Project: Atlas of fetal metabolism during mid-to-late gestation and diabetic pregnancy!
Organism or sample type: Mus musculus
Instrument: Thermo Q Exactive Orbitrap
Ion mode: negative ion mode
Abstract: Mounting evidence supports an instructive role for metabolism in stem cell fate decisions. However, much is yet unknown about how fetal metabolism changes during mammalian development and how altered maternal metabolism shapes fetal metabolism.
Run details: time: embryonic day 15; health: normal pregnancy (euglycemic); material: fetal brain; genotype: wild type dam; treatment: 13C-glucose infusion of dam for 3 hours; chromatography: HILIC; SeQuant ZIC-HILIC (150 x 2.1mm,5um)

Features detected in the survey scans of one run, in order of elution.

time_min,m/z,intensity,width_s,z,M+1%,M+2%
18.93,674.6402,6.6e4,48,-,-,-
18.93,198.8949,6.5e4,31,-,-,-
18.93,116.9394,6.1e4,21,-,-,-
18.93,236.8703,6.1e4,21,-,-,-
18.93,198.9117,5.9e4,24,-,-,-
18.93,150.9580,5.9e4,52,-,-,-
18.93,179.9094,5.7e4,24,-,-,-
18.93,202.9003,5.7e4,28,-,-,-
18.93,236.7621,5.7e4,21,-,-,-
18.93,100.9632,5.6e4,35,-,-,-
18.93,116.9678,5.4e4,28,-,-,-
18.93,514.6814,5.4e4,55,-,-,-
18.93,160.9721,5.3e4,38,-,-,-
18.93,72.9755,5.2e4,25,-,-,-
18.93,154.8621,5.1e4,24,-,-,-
18.93,254.8622,5.1e4,83,-,-,-
18.93,176.9375,5.0e4,45,-,-,-
18.93,97.9635,4.8e4,31,-,-,-
18.93,612.6399,4.7e4,48,-,-,-
18.93,676.6371,4.7e4,38,-,-,-
18.93,432.7362,4.6e4,45,-,-,-
18.93,638.6823,4.5e4,31,-,-,-
18.93,598.6640,4.5e4,38,-,-,-
18.93,154.9073,4.4e4,31,-,-,-
18.93,182.9093,4.3e4,24,-,-,-
18.93,119.0002,4.1e4,35,-,-,-
18.93,696.6214,4.1e4,55,-,-,-
18.93,219.8811,3.7e4,17,-,-,-
18.93,138.8961,3.5e4,34,-,-,-
18.93,134.9240,3.3e4,38,-,-,-
18.93,210.8806,3.2e4,17,-,-,-
18.93,184.8928,3.1e4,114,-,-,-
18.93,244.8921,3.1e4,21,-,-,-
18.93,577.6875,3.0e4,34,-,-,-
18.93,734.5768,2.9e4,52,-,-,-
18.93,362.8589,2.8e4,24,-,-,-
18.93,220.7987,2.8e4,27,-,-,-
18.93,736.6404,2.8e4,31,-,-,-
18.93,144.9542,2.8e4,59,-,-,-
18.93,95.9739,2.7e4,28,-,-,-
18.93,552.6752,2.7e4,34,-,-,-
18.93,118.9420,2.4e4,31,-,-,-
18.93,139.9916,2.3e4,24,-,-,-
18.93,303.8250,2.2e4,21,-,-,-
18.93,620.6453,2.2e4,34,-,-,-
18.93,118.9221,2.1e4,28,-,-,-
18.93,714.5938,1.8e4,42,-,-,-
18.99,116.9625,1.9e5,31,-,-,-
18.99,116.9757,8.3e4,34,-,-,-
18.99,116.9638,7.6e4,31,-,-,-
18.99,160.9536,6.2e4,38,-,-,-
18.99,314.8499,4.2e4,28,-,-,-
18.99,576.6817,3.6e4,52,-,-,-
18.99,516.7183,3.3e4,24,-,-,-
18.99,160.9569,3.2e4,28,-,-,-
18.99,872.4880,2.8e4,25,-,-,-
18.99,95.9594,2.7e4,35,-,-,-
18.99,190.8907,2.3e4,45,-,-,-
18.99,95.9941,2.3e4,24,-,-,-
18.99,118.9699,2.2e4,24,-,-,-
18.99,756.5586,1.8e4,38,-,-,-
19.05,183.0299,8.7e4,18,-,-,-
19.05,72.9850,8.7e4,24,-,-,-
19.05,160.8954,6.6e4,34,-,-,-
19.05,72.9522,6.1e4,38,-,-,-
19.05,266.0099,5.9e4,93,-,-,-
19.05,198.9800,5.8e4,21,-,-,-
19.05,634.6213,3.6e4,55,-,-,-
19.05,616.6749,3.1e4,28,-,-,-
19.05,236.7662,3.0e4,31,-,-,-
19.05,154.8643,2.9e4,31,-,-,-
19.05,234.9023,2.6e4,24,-,-,-
19.05,94.9690,2.3e4,104,-,-,-
19.05,489.7542,1.7e4,17,-,-,-
19.10,72.9706,3.6e4,42,-,-,-
19.10,567.6957,2.1e4,42,-,-,-
19.16,116.9460,1.6e5,34,-,-,-
19.16,508.7318,2.6e4,49,-,-,-
19.16,158.9359,1.4e4,70,-,-,-
19.22,182.8991,9.5e4,69,-,-,-
19.22,184.9510,2.4e4,21,-,-,-
19.22,94.9688,2.1e4,24,-,-,-
19.33,184.9666,4.4e4,24,-,-,-
19.51,396.7952,1.9e4,48,-,-,-
19.51,125.9584,1.6e4,45,-,-,-
19.63,184.9513,2.5e4,105,-,-,-
19.63,370.8038,1.9e4,38,-,-,-
19.68,185.0263,3.4e4,246,-,-,-
19.68,95.0036,2.1e4,52,-,-,-
19.68,470.7600,1.8e4,41,-,-,-
19.68,496.7541,1.6e4,45,-,-,-
19.68,94.9680,1.5e4,49,-,-,-
19.68,498.7351,1.3e4,31,-,-,-
19.68,518.7332,1.2e4,17,-,-,-
19.74,380.8214,2.1e4,45,-,-,-
19.74,336.8081,1.9e4,34,-,-,-
19.74,118.0076,1.4e4,209,-,-,-
19.74,492.7416,1.4e4,17,-,-,-
19.80,182.9560,6.9e4,70,-,-,-
19.80,266.8920,1.6e4,38,-,-,-
19.80,272.8369,1.5e4,41,-,-,-
19.80,270.8480,1.4e4,42,-,-,-
19.85,376.7983,2.0e4,38,-,-,-
19.85,184.9684,1.7e4,24,-,-,-
19.85,426.8075,1.4e4,24,-,-,-
19.85,466.7599,1.3e4,27,-,-,-
19.91,210.9251,5.5e4,38,-,-,-
19.91,304.8688,5.3e4,31,-,-,-
19.91,216.9301,4.6e4,35,-,-,-
19.91,360.8243,2.9e4,35,-,-,-
19.91,448.7886,2.1e4,28,-,-,-
19.91,320.8331,2.0e4,28,-,-,-
19.91,338.8441,1.3e4,24,-,-,-
19.91,193.1068,1.3e4,383,-,-,-
19.91,256.8626,1.2e4,27,-,-,-
19.97,120.9709,2.0e5,488,-,-,-
19.97,326.8506,7.6e4,31,-,-,-
19.97,278.8769,3.5e4,28,-,-,-
19.97,250.9181,2.1e4,39,-,-,-
19.97,292.8745,1.7e4,39,-,-,-
19.97,352.8401,1.6e4,35,-,-,-
19.97,386.8254,1.6e4,25,-,-,-
19.97,408.8065,1.3e4,28,-,-,-
19.97,192.9147,1.3e4,32,-,-,-
20.03,270.8925,5.4e4,49,-,-,-
20.03,222.9099,2.5e4,28,-,-,-
20.03,344.8506,2.4e4,56,-,-,-
20.03,366.8428,2.3e4,32,-,-,-
20.03,206.9103,2.2e4,46,-,-,-
20.03,282.9023,2.1e4,39,-,-,-
20.03,310.8849,1.6e4,32,-,-,-
20.03,426.7949,1.3e4,25,-,-,-
20.03,432.8151,1.2e4,25,-,-,-
20.08,238.8882,5.1e4,49,-,-,-
20.08,94.9688,2.0e4,42,-,-,-
20.08,287.9919,1.6e4,49,-,-,-
20.08,174.9169,1.4e4,42,-,-,-
20.08,103.9975,1.3e4,213,-,-,-
20.08,240.9211,1.2e4,53,-,-,-
20.14,116.9271,1.4e5,25,-,-,-
20.14,244.9051,1.2e5,49,-,-,-
20.14,310.8768,5.2e4,53,-,-,-
20.14,370.8517,3.1e4,60,-,-,-
20.14,288.8945,2.9e4,171,-,-,-
20.14,330.8589,2.6e4,49,-,-,-
20.14,123.9451,2.5e4,32,-,-,-
20.14,95.0035,2.4e4,95,-,-,-
20.14,350.8692,2.0e4,39,-,-,-
20.14,392.8331,1.9e4,56,-,-,-
20.14,304.8598,1.6e4,60,-,-,-
20.14,240.8890,1.4e4,53,-,-,-
20.21,182.8989,8.4e4,18,-,-,-
20.21,184.8932,2.7e4,70,-,-,-
20.21,185.0286,2.4e4,32,-,-,-
20.21,327.9841,1.8e4,49,-,-,-
20.21,94.9553,1.8e4,29,-,-,-
20.21,95.0045,1.6e4,32,-,-,-
20.26,183.0299,9.4e4,32,-,-,-
20.26,182.9561,6.7e4,63,-,-,-
20.32,182.9906,7.5e4,53,-,-,-
20.32,266.9287,2.1e4,161,-,-,-
20.32,178.9021,1.2e4,219,-,-,-
20.44,182.8958,7.4e4,21,-,-,-
20.50,200.9563,5.3e4,161,-,-,-
20.50,184.9351,2.0e4,95,-,-,-
20.56,183.0286,9.0e4,77,-,-,-
20.62,171.9590,1.2e4,188,-,-,-
20.80,234.9440,3.0e4,164,-,-,-
20.85,336.8671,3.1e4,191,-,-,-
20.85,158.9427,2.0e4,174,-,-,-
20.91,312.9011,1.7e4,161,-,-,-
20.91,352.8936,1.3e4,157,-,-,-
20.97,75.0073,2.2e5,59,-,-,-
20.97,178.9744,2.5e4,168,-,-,-
20.97,306.8966,2.1e4,161,-,-,-
20.97,118.9501,1.6e4,168,-,-,-
20.97,260.9229,1.2e4,154,-,-,-
21.03,194.9513,1.2e5,161,-,-,-
21.09,160.9635,2.5e4,165,-,-,-
21.09,256.9153,1.3e4,178,-,-,-
21.15,182.9876,7.4e4,67,-,-,-
21.15,354.8777,6.1e4,174,-,-,-
21.15,154.9584,6.1e4,165,-,-,-
21.15,376.8596,3.4e4,171,-,-,-
21.15,183.0260,3.0e4,18,-,-,-
21.15,251.9465,2.7e4,158,-,-,-
21.15,276.9254,1.9e4,147,-,-,-
21.15,173.9689,1.4e4,164,-,-,-
21.21,254.9184,1.6e5,171,-,-,-
21.21,332.8954,4.8e4,174,-,-,-
21.21,176.9408,2.3e4,164,-,-,-
21.21,288.0696,1.4e4,164,-,-,-
21.21,316.8814,1.4e4,153,-,-,-
21.21,316.8917,1.3e4,175,-,-,-
21.26,94.9691,1.7e4,84,-,-,-
21.26,224.9147,1.6e4,167,-,-,-
21.26,166.0605,1.4e4,116,-,-,-
21.32,182.9559,6.9e4,18,-,-,-
21.32,232.9362,1.4e4,161,-,-,-
21.38,134.9842,5.8e4,168,-,-,-
